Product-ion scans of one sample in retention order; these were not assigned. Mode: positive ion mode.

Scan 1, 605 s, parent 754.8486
754.8486 → 100
753.0204 → 22
751.5101 → 18
99.0794 → 16
737.5059 → 15
686.4350 → 15
751.5554 → 15
752.5386 → 15
736.9614 → 13
663.4562 → 11

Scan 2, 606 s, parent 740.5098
740.5045 → 100
739.0016 → 27
738.5284 → 20
313.2002 → 14
652.4435 → 14
686.4307 → 13
685.4319 → 13
737.3729 → 11
709.2245 → 10
719.4857 → 10

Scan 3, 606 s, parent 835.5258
173.0784 → 100
833.2330 → 31
833.5698 → 25
832.8951 → 22
833.8972 → 14
302.2170 → 9
832.9985 → 9
174.0806 → 7
409.2473 → 6
818.5516 → 6

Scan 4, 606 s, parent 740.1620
740.1716 → 100
736.4894 → 19
738.5190 → 18
737.6257 → 18
737.4879 → 14
467.3328 → 11
175.1345 → 11
349.2118 → 11
716.7426 → 9
117.0863 → 9

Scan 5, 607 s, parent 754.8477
754.8498 → 100
753.1740 → 17
685.4386 → 14
267.8459 → 13
495.2588 → 11
751.0016 → 10
751.5403 → 10
161.0500 → 10
313.2089 → 9
514.6721 → 9

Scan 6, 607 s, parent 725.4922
685.4346 → 100
686.4376 → 33
687.4337 → 10
663.4598 → 9
439.2079 → 8
495.2663 → 7
664.4586 → 6
551.3242 → 6
725.4947 → 6
721.4894 → 5

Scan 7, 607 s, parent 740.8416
740.8396 → 100
217.1111 → 34
264.1887 → 27
738.8509 → 25
733.8541 → 24
739.2206 → 22
685.4244 → 21
546.3632 → 20
738.5505 → 19
387.1479 → 19

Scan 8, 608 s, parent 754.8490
754.8472 → 100
753.1965 → 32
117.0906 → 18
752.5116 → 16
710.9892 → 14
363.9039 → 14
753.0258 → 13
525.3777 → 12
555.3685 → 12
751.5412 → 12

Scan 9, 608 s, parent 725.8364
685.4341 → 100
686.4388 → 45
725.8358 → 11
495.2629 → 8
687.4341 → 8
663.4561 → 7
439.1998 → 7
175.1383 → 4
551.3312 → 4
664.4500 → 4

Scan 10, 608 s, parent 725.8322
685.4390 → 100
686.4407 → 49
725.8309 → 35
687.4510 → 10
722.4796 → 9
663.4510 → 9
551.3176 → 8
724.2394 → 7
327.0641 → 6
439.2106 → 6

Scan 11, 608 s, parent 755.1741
755.1806 → 100
753.5004 → 18
752.5287 → 13
233.1681 → 10
378.2529 → 9
685.4185 → 8
752.7644 → 8
751.9040 → 7
495.3208 → 7
406.7742 → 7

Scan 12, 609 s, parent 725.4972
685.4339 → 100
725.5078 → 48
686.4377 → 42
687.4421 → 13
721.8179 → 12
723.4777 → 10
607.3668 → 7
663.4539 → 7
706.1512 → 6
383.2568 → 6

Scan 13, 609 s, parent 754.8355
753.1921 → 100
217.1044 → 55
751.5609 → 54
308.0272 → 52
752.5150 → 50
625.3577 → 40
723.4493 → 39
395.2589 → 38
424.2688 → 37
447.2881 → 36

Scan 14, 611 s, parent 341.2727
141.0797 → 100
87.0519 → 78
175.1108 → 70
283.2471 → 70
339.2821 → 68
322.1269 → 65
311.2014 → 62
187.0027 → 54
132.9819 → 49
339.1480 → 49

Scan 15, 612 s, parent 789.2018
789.2062 → 100
786.5615 → 33
625.3931 → 22
768.5392 → 22
540.3581 → 20
767.8803 → 20
619.4622 → 20
786.7885 → 20
786.8542 → 20
776.8179 → 18

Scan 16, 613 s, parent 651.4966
651.4906 → 100
648.4283 → 22
649.4459 → 20
649.5211 → 15
648.6843 → 14
215.1517 → 11
588.2336 → 10
624.9678 → 9
107.9655 → 9
133.9574 → 9

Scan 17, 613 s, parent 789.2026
789.2057 → 100
124.0870 → 29
786.5472 → 26
785.5424 → 25
408.9347 → 19
117.0894 → 16
619.4630 → 15
132.1109 → 15
787.1059 → 15
787.5721 → 15

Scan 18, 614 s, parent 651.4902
651.4829 → 100
648.1874 → 62
647.9327 → 47
648.4341 → 46
603.4230 → 19
137.1046 → 18
221.0762 → 18
649.4784 → 18
238.1379 → 17
525.3723 → 17

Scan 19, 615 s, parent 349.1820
349.1848 → 100
164.1131 → 6
347.1738 → 6
176.9692 → 5
212.1321 → 5
135.0047 → 4
186.8867 → 4
284.9775 → 4
284.8103 → 4
289.1711 → 4

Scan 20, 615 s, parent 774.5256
774.5333 → 100
770.5168 → 12
396.2686 → 11
751.6865 → 10
174.0918 → 9
499.7972 → 9
625.4059 → 9
291.0787 → 9
735.7552 → 9
771.4830 → 9

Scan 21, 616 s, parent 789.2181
739.1775 → 100
785.8737 → 97
325.3357 → 88
785.2313 → 85
285.1599 → 83
369.9194 → 83
787.3978 → 83
787.5569 → 83
786.5908 → 80
351.7285 → 75

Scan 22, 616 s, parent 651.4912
651.4904 → 100
649.4450 → 12
649.3603 → 8
648.4431 → 8
380.2672 → 7
564.8667 → 6
648.6964 → 6
649.5609 → 6
647.9891 → 5
301.1808 → 5

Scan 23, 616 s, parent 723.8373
685.4323 → 100
686.4470 → 65
720.4999 → 42
720.8289 → 32
720.9986 → 32
344.9110 → 28
492.3277 → 28
721.4031 → 27
503.3189 → 27
711.6931 → 26

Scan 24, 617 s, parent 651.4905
651.4886 → 100
649.4536 → 16
648.1891 → 14
648.9460 → 10
647.9374 → 9
649.3539 → 9
443.0404 → 7
487.2632 → 6
220.9054 → 6
648.4514 → 5

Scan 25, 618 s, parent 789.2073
789.2004 → 100
117.0908 → 15
787.2040 → 12
787.5673 → 11
787.5331 → 11
562.8755 → 10
726.8438 → 9
455.0158 → 8
409.3031 → 8
475.2171 → 8

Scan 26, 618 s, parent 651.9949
651.9933 → 100
649.4520 → 20
648.9385 → 15
622.9879 → 12
416.2719 → 11
346.1271 → 11
590.6293 → 11
438.2876 → 11
648.6729 → 11
265.1112 → 10

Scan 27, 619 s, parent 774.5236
774.5289 → 100
771.6232 → 29
772.8704 → 18
772.6038 → 14
393.2700 → 13
771.8802 → 13
770.6108 → 12
307.1483 → 12
480.3176 → 11
755.2611 → 11

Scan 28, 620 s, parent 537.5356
282.2806 → 100
537.5392 → 64
299.3094 → 39
283.2820 → 37
281.2942 → 25
309.3352 → 15
363.1877 → 11
158.9675 → 11
424.1957 → 9
467.2066 → 9

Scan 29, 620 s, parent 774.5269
774.5268 → 100
772.8884 → 27
770.6085 → 21
771.5085 → 21
331.2270 → 17
771.6179 → 14
771.5538 → 13
438.7754 → 11
166.1315 → 10
117.0923 → 9

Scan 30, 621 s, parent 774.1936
774.1969 → 100
771.5564 → 28
770.6236 → 26
772.5284 → 26
771.6252 → 14
770.1266 → 13
316.2089 → 13
770.5264 → 13
725.8287 → 12
770.8167 → 11

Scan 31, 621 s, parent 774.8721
774.8740 → 100
772.5393 → 48
771.6204 → 26
460.2809 → 23
575.6299 → 23
771.8614 → 22
316.2450 → 21
768.7399 → 20
563.3399 → 19
697.0923 → 19

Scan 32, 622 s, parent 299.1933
212.1399 → 100
112.0141 → 89
243.1044 → 74
233.8993 → 66
109.0968 → 60
259.0613 → 60
271.0527 → 60
283.1687 → 60
297.1670 → 60
256.0656 → 57

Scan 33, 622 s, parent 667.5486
667.5497 → 100
665.4792 → 14
309.1784 → 11
354.2193 → 10
608.3926 → 9
367.9030 → 9
390.3142 → 9
267.1802 → 9
247.8241 → 8
665.2123 → 8

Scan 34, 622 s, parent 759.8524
759.8526 → 100
757.6266 → 32
87.0420 → 13
758.2097 → 13
181.0885 → 12
757.5132 → 12
757.6786 → 11
131.0829 → 10
409.2658 → 9
251.2134 → 9

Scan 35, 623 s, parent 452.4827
452.4814 → 100
450.2397 → 13
429.9840 → 9
209.0778 → 8
219.0375 → 8
240.0581 → 7
385.1887 → 7
90.9774 → 6
182.0756 → 6
239.1599 → 6

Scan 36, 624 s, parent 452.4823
452.4815 → 100
412.9695 → 7
449.3600 → 7
236.9216 → 5
249.0981 → 5
450.2684 → 5
256.2581 → 5
392.2458 → 5
97.0986 → 5
343.1628 → 5

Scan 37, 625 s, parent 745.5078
745.5153 → 100
115.9651 → 31
583.3990 → 31
409.2677 → 27
743.5171 → 27
743.7522 → 27
742.8438 → 27
474.8146 → 24
695.8151 → 23
305.8766 → 22

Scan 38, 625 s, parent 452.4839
452.4830 → 100
173.0769 → 10
393.1151 → 8
226.9649 → 7
335.1838 → 7
349.2356 → 7
320.1024 → 6
389.2580 → 6
450.3728 → 6
126.0623 → 6

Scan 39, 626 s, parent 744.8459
744.8419 → 100
741.1851 → 20
87.0469 → 13
215.1459 → 11
743.3356 → 9
741.4913 → 9
568.3961 → 9
306.2028 → 8
555.3992 → 8
725.8210 → 8

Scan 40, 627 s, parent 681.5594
423.1965 → 100
390.3078 → 74
180.1051 → 62
108.0860 → 59
333.1913 → 57
557.0582 → 57
277.1212 → 55
291.2338 → 55
315.2090 → 55
679.2375 → 55

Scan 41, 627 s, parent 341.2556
289.0587 → 100
165.0546 → 90
204.9787 → 88
149.0603 → 79
327.1857 → 69
203.0506 → 64
221.0259 → 64
140.0487 → 57
181.0872 → 48
318.1332 → 48

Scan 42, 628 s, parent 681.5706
681.5668 → 100
679.4822 → 14
679.9941 → 13
679.5285 → 9
458.2927 → 8
678.4811 → 8
336.7254 → 7
679.5861 → 7
520.2976 → 7
651.4843 → 7

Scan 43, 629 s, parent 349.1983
347.1877 → 100
301.0822 → 90
331.2069 → 73
159.1065 → 55
233.0754 → 55
296.1737 → 52
189.0935 → 50
207.1348 → 50
281.1346 → 50
115.1143 → 45

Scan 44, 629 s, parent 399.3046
399.3082 → 100
378.0040 → 16
369.0049 → 7
367.9994 → 6
357.9906 → 5
387.0064 → 4
379.0054 → 4
397.1862 → 4
388.0080 → 4
159.9795 → 3

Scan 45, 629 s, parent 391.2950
391.2953 → 100
389.2810 → 41
389.2332 → 30
256.0229 → 21
321.2160 → 21
215.0688 → 20
135.0544 → 20
255.0520 → 20
183.0280 → 19
321.0778 → 19

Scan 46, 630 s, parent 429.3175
429.3182 → 100
427.3050 → 18
427.3479 → 10
427.1731 → 9
261.1339 → 8
423.1859 → 7
165.0543 → 7
151.9827 → 7
251.1294 → 6
313.1895 → 6
